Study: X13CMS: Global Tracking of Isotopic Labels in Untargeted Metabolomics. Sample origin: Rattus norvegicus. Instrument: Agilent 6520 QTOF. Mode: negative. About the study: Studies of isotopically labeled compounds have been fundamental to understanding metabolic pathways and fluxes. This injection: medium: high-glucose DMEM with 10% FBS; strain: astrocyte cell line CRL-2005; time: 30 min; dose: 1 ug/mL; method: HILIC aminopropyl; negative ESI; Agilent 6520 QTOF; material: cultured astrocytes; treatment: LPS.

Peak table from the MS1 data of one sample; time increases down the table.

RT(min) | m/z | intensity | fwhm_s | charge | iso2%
22.72 | 140.975 | 4.3e3 | 46 | - | -
22.73 | 330.111 | 6.7e3 | 26 | 1 | -
22.73 | 784.245 | 3.7e3 | 50 | - | -
22.73 | 172.957 | 2.9e3 | 76 | - | -
22.73 | 544.512 | 2.4e3 | 32 | - | -
22.75 | 202.106 | 3.7e3 | 22 | - | -
22.75 | 614.455 | 3.1e3 | 29 | - | -
22.75 | 160.060 | 2.3e3 | 14 | - | -
22.76 | 366.071 | 2.5e3 | 23 | - | -
22.76 | 350.096 | 2.4e3 | 31 | - | -
22.78 | 298.988 | 8.2e3 | 4 | - | -
22.81 | 209.079 | 6.8e3 | 35 | - | -
22.84 | 87.009 | 8.0e3 | 11 | - | -
22.86 | 212.019 | 7.5e3 | 10 | - | -
22.87 | 258.995 | 5.8e3 | 6 | - | -
22.91 | 269.009 | 4.8e3 | 16 | - | -
22.92 | 269.085 | 9.8e3 | 17 | - | -
22.92 | 266.074 | 9.3e3 | 20 | - | -
22.92 | 253.029 | 4.7e3 | 7 | - | -
22.94 | 129.015 | 3.1e3 | 5 | - | -
22.97 | 313.049 | 8.2e3 | 10 | - | -
22.97 | 104.035 | 4.1e3 | 68 | - | -
22.97 | 425.061 | 4.0e3 | 4 | - | -
22.97 | 145.061 | 3.8e3 | 59 | - | -
22.97 | 282.048 | 3.0e3 | 24 | - | -
22.97 | 296.951 | 2.6e3 | 10 | - | -
22.97 | 164.037 | 2.4e3 | 16 | - | -
22.98 | 315.108 | 5.0e3 | 11 | - | -
22.98 | 300.110 | 2.7e3 | 17 | - | -
23.00 | 134.942 | 5.7e3 | 24 | - | -
23.00 | 783.238 | 3.2e3 | 20 | - | -
23.00 | 328.912 | 2.4e3 | 8 | - | -
23.01 | 238.995 | 8.2e3 | 28 | - | -
23.01 | 305.018 | 2.8e3 | 13 | - | -
23.03 | 254.972 | 3.6e3 | 14 | - | -
23.03 | 292.959 | 3.0e3 | 5 | - | -
23.03 | 215.040 | 2.4e3 | 24 | - | -
23.05 | 223.019 | 9.1e3 | 26 | - | -
23.05 | 155.000 | 6.1e3 | 52 | - | -
23.05 | 320.995 | 5.1e3 | 23 | - | -
23.05 | 282.937 | 2.7e3 | 15 | - | -
23.05 | 418.975 | 2.4e3 | 22 | - | -
23.06 | 285.113 | 6.3e3 | 31 | - | -
23.06 | 336.973 | 5.3e3 | 25 | - | -
23.06 | 236.066 | 2.3e3 | 12 | - | -
23.09 | 158.988 | 1.0e4 | 37 | - | -
23.09 | 298.916 | 3.2e3 | 19 | - | -
23.11 | 209.002 | 7.3e3 | 38 | - | -
23.11 | 420.936 | 3.2e3 | 13 | - | -
23.12 | 255.105 | 5.1e3 | 28 | - | -
23.12 | 747.261 | 4.6e3 | 27 | 1 | -
23.12 | 99.006 | 4.3e3 | 32 | - | -
23.12 | 380.916 | 2.6e3 | 15 | - | -
23.14 | 119.034 | 5.2e3 | 52 | - | -
23.14 | 155.063 | 3.0e3 | 64 | - | -
23.14 | 240.965 | 2.9e3 | 12 | - | -
23.14 | 114.985 | 2.8e3 | 82 | - | -
23.16 | 231.062 | 5.5e3 | 37 | - | -
23.16 | 291.005 | 3.3e3 | 26 | - | -
23.16 | 284.902 | 2.3e3 | 9 | - | -
23.17 | 404.955 | 3.5e3 | 25 | - | -
23.17 | 388.977 | 2.4e3 | 28 | - | -
23.19 | 374.964 | 2.3e3 | 10 | - | -
23.20 | 306.981 | 6.5e3 | 36 | - | -
23.20 | 420.931 | 3.1e3 | 19 | - | -
23.22 | 224.981 | 7.6e3 | 41 | - | -
23.22 | 322.956 | 6.1e3 | 35 | - | -
23.22 | 268.919 | 2.6e3 | 22 | - | -
23.23 | 247.035 | 5.9e3 | 41 | - | -
23.23 | 390.942 | 3.9e3 | 29 | - | -
23.23 | 284.896 | 2.8e3 | 31 | - | -
23.25 | 249.032 | 2.9e3 | 38 | - | -
23.25 | 276.989 | 2.4e3 | 30 | - | -
23.28 | 406.918 | 3.5e3 | 40 | - | -
23.28 | 338.931 | 3.3e3 | 19 | - | -
23.28 | 276.987 | 2.6e3 | 15 | - | -
23.30 | 339.066 | 2.4e3 | 33 | - | -
23.31 | 226.937 | 2.6e3 | 8 | - | -
23.33 | 120.927 | 6.2e3 | 64 | - | -
23.33 | 308.941 | 6.0e3 | 44 | - | -
23.33 | 374.968 | 2.3e3 | 24 | - | -
23.33 | 360.949 | 2.2e3 | 35 | - | -
23.34 | 292.964 | 5.7e3 | 40 | - | -
23.34 | 254.968 | 2.7e3 | 18 | - | -
23.34 | 248.960 | 2.3e3 | 10 | - | -
23.36 | 144.972 | 6.9e3 | 63 | - | -
23.36 | 240.959 | 3.4e3 | 37 | - | -
23.37 | 104.953 | 9.3e3 | 65 | - | -
23.37 | 324.918 | 3.7e3 | 35 | - | -
23.37 | 193.053 | 2.6e3 | 59 | - | -
23.39 | 131.082 | 6.4e3 | 62 | - | -
23.41 | 212.009 | 2.2e3 | 6 | - | -
23.42 | 268.914 | 2.5e3 | 10 | - | -
23.44 | 408.884 | 2.4e3 | 14 | - | -
23.45 | 326.122 | 4.6e3 | 39 | - | -
23.45 | 376.925 | 3.5e3 | 41 | - | -
23.45 | 392.903 | 3.4e3 | 38 | - | -
23.47 | 226.935 | 2.8e3 | 39 | - | -
23.47 | 338.927 | 2.4e3 | 14 | - | -
23.48 | 350.895 | 2.3e3 | 8 | - | -
